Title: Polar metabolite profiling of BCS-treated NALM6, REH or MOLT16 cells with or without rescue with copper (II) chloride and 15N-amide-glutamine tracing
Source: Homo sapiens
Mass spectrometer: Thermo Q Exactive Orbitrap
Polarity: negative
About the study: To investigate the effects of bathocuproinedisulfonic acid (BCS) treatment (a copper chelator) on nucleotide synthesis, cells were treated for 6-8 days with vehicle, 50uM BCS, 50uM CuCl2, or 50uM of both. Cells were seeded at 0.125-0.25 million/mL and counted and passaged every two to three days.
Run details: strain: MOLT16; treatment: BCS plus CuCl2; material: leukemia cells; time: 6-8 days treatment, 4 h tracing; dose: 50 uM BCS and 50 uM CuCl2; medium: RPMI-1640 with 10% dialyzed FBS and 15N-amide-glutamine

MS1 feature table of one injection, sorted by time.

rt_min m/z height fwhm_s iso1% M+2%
2.46 111.058 2.8e5 12 - -
2.46 385.035 2.6e5 8 - -
2.46 193.026 2.6e5 9 - -
2.46 260.050 2.6e5 5 - -
2.46 285.995 2.3e5 13 - -
2.46 513.068 2.1e5 4 - -
2.46 350.017 2.0e5 13 - -
2.46 492.110 1.8e5 6 - -
2.46 166.986 1.7e5 9 - -
2.46 435.063 1.4e5 6 - -
2.46 232.025 1.4e5 4 - -
2.48 274.004 6.6e5 43 19 -
2.49 662.060 1.4e6 10 - -
2.49 584.111 3.6e5 21 - -
2.51 683.039 2.6e5 9 32 -
2.51 347.019 1.9e5 44 - -
2.53 257.982 6.6e5 3 - -
2.53 229.024 4.3e5 18 - -
2.54 147.058 1.1e6 22 - -
2.54 151.041 2.2e5 31 - -
2.54 849.607 2.2e5 34 - -
2.54 143.073 1.9e5 19 - -
2.54 278.013 1.9e5 66 - -
2.54 119.063 1.8e5 15 - -
2.54 230.987 1.6e5 6 - -
2.54 620.042 1.5e5 15 - -
2.54 168.967 1.5e5 6 - -
2.54 105.020 1.5e5 6 - -
2.56 135.053 1.6e6 10 - -
2.56 591.160 4.4e5 15 45 -
2.56 353.100 1.8e5 43 - -
2.56 872.602 1.6e5 7 - -
2.56 199.984 1.6e5 7 - -
2.58 182.988 9.1e5 16 - -
2.58 86.025 1.9e5 50 - -
2.61 757.134 1.7e5 10 - -
2.61 168.014 1.5e5 13 - -
2.63 419.004 2.2e5 41 - -
2.63 744.556 2.0e5 19 - -
2.63 115.042 1.6e5 10 - -
